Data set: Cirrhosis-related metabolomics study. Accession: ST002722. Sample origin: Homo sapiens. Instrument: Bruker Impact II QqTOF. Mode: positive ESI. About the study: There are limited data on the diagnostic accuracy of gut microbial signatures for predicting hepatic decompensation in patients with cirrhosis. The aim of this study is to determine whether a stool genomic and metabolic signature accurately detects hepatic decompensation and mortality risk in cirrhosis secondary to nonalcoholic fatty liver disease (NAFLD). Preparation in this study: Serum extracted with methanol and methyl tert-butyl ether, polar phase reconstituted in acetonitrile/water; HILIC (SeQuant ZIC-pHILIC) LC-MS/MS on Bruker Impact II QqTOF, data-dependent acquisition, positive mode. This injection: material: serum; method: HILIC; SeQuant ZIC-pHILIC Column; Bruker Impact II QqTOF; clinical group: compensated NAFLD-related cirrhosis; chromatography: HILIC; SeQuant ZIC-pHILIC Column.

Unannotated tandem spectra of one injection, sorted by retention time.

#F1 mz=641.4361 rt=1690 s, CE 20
640.4207: 270; 641.4281: 1000

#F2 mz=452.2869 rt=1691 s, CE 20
155.0160: 696; 173.0262: 402; 263.2419: 365; 337.2810: 1000; 339.2961: 643; 417.2431: 491; 419.2627: 646

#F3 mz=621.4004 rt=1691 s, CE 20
311.2079: 119; 323.2073: 87; 619.3955: 111; 621.4045: 1000

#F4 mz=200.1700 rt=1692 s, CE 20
81.0738: 1000; 95.0898: 937

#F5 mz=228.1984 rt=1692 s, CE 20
67.0576: 680; 69.0732: 278; 81.0732: 622; 83.0890: 368; 85.0684: 160; 95.0899: 1000; 97.1051: 264; 109.1061: 889; 175.1541: 276

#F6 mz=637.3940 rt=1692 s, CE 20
619.3884: 432; 621.4005: 735; 635.3874: 773; 637.4008: 1000

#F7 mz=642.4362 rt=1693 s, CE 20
640.4214: 840; 642.4332: 1000

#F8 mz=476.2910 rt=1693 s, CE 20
98.9890: 907; 287.2445: 1000; 361.2804: 979

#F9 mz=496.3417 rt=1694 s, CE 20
184.0789: 1000

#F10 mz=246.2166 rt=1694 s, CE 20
81.0735: 820; 88.0792: 1000

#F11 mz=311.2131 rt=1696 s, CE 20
91.0582: 1000

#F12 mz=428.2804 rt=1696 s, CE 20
155.0152: 483; 313.2810: 908; 314.2814: 199; 393.2489: 1000; 394.2536: 207

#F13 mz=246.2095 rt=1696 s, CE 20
246.2123: 1000

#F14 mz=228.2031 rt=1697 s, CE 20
67.0571: 500; 69.0736: 291; 81.0734: 521; 83.0887: 394; 95.0895: 1000; 97.1061: 204; 109.1055: 799; 175.1544: 176

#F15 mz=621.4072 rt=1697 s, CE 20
621.4069: 1000

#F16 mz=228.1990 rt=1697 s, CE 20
67.0576: 544; 69.0739: 165; 81.0738: 547; 83.0893: 411; 93.0733: 186; 95.0895: 1000; 97.1060: 253; 109.1062: 627; 175.1535: 272

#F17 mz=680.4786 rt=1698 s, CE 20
663.4667: 1000; 664.4650: 527

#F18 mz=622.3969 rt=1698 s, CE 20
621.4031: 1000; 622.4113: 483

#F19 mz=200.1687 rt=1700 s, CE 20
95.0899: 1000

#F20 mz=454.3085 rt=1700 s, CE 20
155.0161: 773; 263.2437: 471; 337.2805: 738; 339.2976: 1000; 419.2643: 857

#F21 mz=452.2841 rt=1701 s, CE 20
98.9879: 271; 155.0156: 900; 263.2418: 279; 337.2811: 1000; 339.2968: 618; 417.2473: 380; 419.2618: 562

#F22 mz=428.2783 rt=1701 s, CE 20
155.0158: 428; 313.2799: 1000; 314.2827: 190; 393.2480: 746; 394.2500: 181

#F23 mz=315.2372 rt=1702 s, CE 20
91.0581: 523; 315.2386: 1000

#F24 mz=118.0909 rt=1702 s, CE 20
118.0912: 1000

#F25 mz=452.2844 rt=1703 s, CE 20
155.0159: 806; 263.2438: 416; 337.2823: 950; 338.2831: 417; 339.2973: 1000; 417.2489: 690; 419.2626: 717

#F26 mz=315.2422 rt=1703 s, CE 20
91.0586: 569; 315.2380: 1000

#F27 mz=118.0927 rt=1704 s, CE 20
118.0902: 1000

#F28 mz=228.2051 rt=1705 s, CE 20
67.0578: 472; 69.0731: 382; 81.0732: 512; 83.0893: 462; 93.0731: 207; 95.0899: 1000; 97.1049: 267; 109.1059: 672; 175.1547: 216

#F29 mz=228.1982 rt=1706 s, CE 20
67.0581: 243; 81.0736: 351; 83.0895: 470; 95.0897: 1000; 97.1054: 219; 109.1058: 418

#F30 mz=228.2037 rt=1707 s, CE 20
67.0573: 446; 69.0721: 207; 81.0729: 402; 83.0895: 289; 95.0895: 1000; 97.1055: 224; 109.1060: 490

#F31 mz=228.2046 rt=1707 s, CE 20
67.0572: 486; 69.0734: 225; 81.0734: 392; 83.0886: 480; 95.0900: 1000; 97.1051: 427; 109.1052: 601; 175.1550: 354

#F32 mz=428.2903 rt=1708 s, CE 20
155.0152: 487; 313.2808: 871; 393.2491: 1000; 394.2520: 229

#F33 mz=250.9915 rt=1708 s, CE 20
223.9834: 1000

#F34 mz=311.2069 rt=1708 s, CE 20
91.0580: 788; 223.1181: 528; 311.2088: 1000

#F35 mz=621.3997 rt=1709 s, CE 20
311.2094: 234; 621.4021: 1000

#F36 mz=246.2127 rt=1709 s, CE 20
246.2123: 1000

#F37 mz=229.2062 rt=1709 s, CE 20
67.0579: 474; 81.0738: 546; 83.0890: 438; 95.0893: 1000; 97.1062: 404; 109.1053: 775; 175.1548: 327

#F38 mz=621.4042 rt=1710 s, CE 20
311.2060: 153; 619.3866: 120; 621.4055: 1000

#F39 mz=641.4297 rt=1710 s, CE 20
639.4188: 301; 641.4321: 1000

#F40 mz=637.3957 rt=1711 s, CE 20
635.3824: 630; 637.3965: 1000
